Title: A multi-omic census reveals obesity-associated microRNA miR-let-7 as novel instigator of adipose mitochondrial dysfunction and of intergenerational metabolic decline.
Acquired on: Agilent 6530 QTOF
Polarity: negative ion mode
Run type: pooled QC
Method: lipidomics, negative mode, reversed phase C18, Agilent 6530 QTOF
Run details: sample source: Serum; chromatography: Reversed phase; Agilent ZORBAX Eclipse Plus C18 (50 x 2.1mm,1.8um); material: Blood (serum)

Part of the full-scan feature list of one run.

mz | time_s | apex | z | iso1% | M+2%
726.587 | 338 | 2.7e3 | 1 | 54 | -
156.997 | 340 | 2.9e3 | - | - | -
387.026 | 340 | 5.3e3 | - | - | -
463.012 | 340 | 2.4e3 | - | - | -
305.023 | 341 | 1.1e4 | - | - | -
223.020 | 341 | 1.8e4 | - | - | -
698.513 | 341 | 4.7e3 | - | - | -
253.217 | 341 | 2.6e3 | - | - | -
828.517 | 343 | 9.1e3 | 1 | 54 | -
746.512 | 343 | 5.3e4 | 1 | 48 | -
804.516 | 344 | 5.1e3 | 1 | 50 | -
716.523 | 344 | 3.7e3 | - | - | -
853.614 | 344 | 2.6e3 | 1 | 41 | -
1008.612 | 344 | 3.1e3 | 1 | 64 | -
722.512 | 346 | 3.0e4 | 1 | 44 | -
852.610 | 346 | 4.1e3 | - | - | -
536.505 | 346 | 3.4e3 | - | - | -
596.525 | 346 | 3.2e4 | 1 | 40 | 9
820.575 | 346 | 2.4e3 | - | - | -
926.610 | 347 | 1.7e4 | 1 | 53 | -
725.525 | 347 | 2.4e3 | - | - | -
748.527 | 348 | 3.2e4 | 1 | 46 | -
1630.198 | 348 | 4.1e3 | - | - | -
1632.204 | 348 | 2.3e3 | 1 | 49 | 18
844.608 | 348 | 2.9e5 | 1 | 53 | 15
874.616 | 348 | 2.9e3 | 1 | 63 | -
770.570 | 348 | 4.9e3 | 1 | 54 | -
928.619 | 348 | 3.1e3 | - | - | -
1631.202 | 349 | 4.0e3 | - | - | -
898.585 | 349 | 3.9e3 | 1 | 51 | -
904.627 | 349 | 2.4e3 | 1 | 57 | 24
724.525 | 349 | 7.7e3 | 1 | 51 | -
892.607 | 351 | 4.6e4 | 1 | 57 | 18
1654.198 | 351 | 2.6e3 | 1 | 100 | 57
772.529 | 351 | 1.4e4 | 1 | 55 | -
832.601 | 351 | 2.3e3 | 1 | 50 | -
922.585 | 352 | 2.5e3 | - | - | -
854.576 | 352 | 2.3e3 | 1 | 58 | -
898.606 | 352 | 2.8e3 | - | - | -
868.608 | 352 | 2.0e5 | 1 | 52 | -
974.610 | 352 | 2.7e3 | - | - | -
794.569 | 353 | 3.8e3 | - | - | -
830.543 | 353 | 2.4e3 | - | - | -
951.613 | 354 | 7.4e3 | - | - | -
950.609 | 354 | 1.2e4 | - | - | -
774.540 | 354 | 2.8e3 | 1 | 39 | -
591.425 | 355 | 4.5e3 | 1 | 38 | -
804.610 | 355 | 2.4e3 | 1 | 56 | 21
750.537 | 356 | 4.3e3 | - | - | -
1032.613 | 357 | 2.7e3 | 1 | 68 | -
742.538 | 359 | 3.0e4 | 1 | 47 | 12
824.542 | 359 | 5.7e3 | 1 | 55 | 18
895.624 | 360 | 3.8e3 | 1 | 44 | 15
156.999 | 360 | 2.5e3 | - | - | -
820.605 | 360 | 7.7e3 | 1 | 52 | 16
598.540 | 361 | 5.9e3 | 1 | 39 | 11
790.538 | 362 | 1.5e4 | 1 | 55 | 19
367.358 | 363 | 9.7e3 | 1 | 29 | -
766.539 | 363 | 6.2e4 | 1 | 46 | 14
848.543 | 363 | 1.1e4 | 1 | 53 | 18
952.625 | 365 | 7.3e3 | - | - | -
870.622 | 365 | 4.3e4 | 1 | 55 | 18
953.628 | 365 | 4.3e3 | 1 | 38 | -
473.399 | 366 | 2.1e4 | - | - | -
1034.625 | 366 | 2.9e3 | 1 | 61 | 31
700.527 | 366 | 2.6e3 | 1 | 49 | -
474.403 | 367 | 7.6e3 | - | - | -
239.094 | 367 | 2.6e3 | - | - | -
253.217 | 367 | 2.6e3 | - | - | -
561.451 | 368 | 2.5e3 | 1 | 46 | -
843.658 | 370 | 6.0e3 | - | - | -
858.622 | 370 | 4.7e3 | 1 | 62 | 20
849.627 | 372 | 2.9e3 | - | - | -
894.622 | 372 | 6.0e3 | - | - | -
929.628 | 372 | 5.6e3 | 1 | 35 | 15
846.622 | 373 | 6.1e4 | - | - | -
870.646 | 373 | 7.9e3 | - | - | -
928.625 | 373 | 1.0e4 | - | - | -
895.626 | 373 | 3.3e3 | - | - | -
847.625 | 373 | 3.1e4 | 1 | 33 | -
156.996 | 373 | 2.9e3 | - | - | -
239.090 | 373 | 2.3e3 | - | - | -
1010.628 | 374 | 3.5e3 | 1 | 61 | -
768.554 | 374 | 2.6e3 | - | - | -
915.600 | 375 | 4.3e3 | 1 | 56 | 21
239.095 | 375 | 2.6e3 | - | - | -
869.669 | 376 | 9.0e3 | - | - | -
119.125 | 376 | 2.3e3 | - | - | -
756.625 | 377 | 2.4e3 | - | - | -
814.640 | 378 | 1.2e4 | 1 | 57 | 18
487.378 | 378 | 3.4e3 | - | - | -
854.627 | 378 | 2.8e3 | 1 | 56 | -
831.655 | 378 | 2.6e3 | - | - | -
754.619 | 378 | 1.4e4 | 1 | 50 | -
857.670 | 381 | 3.8e3 | 1 | 59 | 23
561.451 | 381 | 2.7e3 | 1 | 39 | 19
381.373 | 381 | 4.1e3 | - | - | -
897.644 | 381 | 2.8e3 | - | - | -
726.543 | 383 | 5.2e3 | 1 | 54 | -
856.550 | 383 | 5.3e3 | 1 | 60 | -
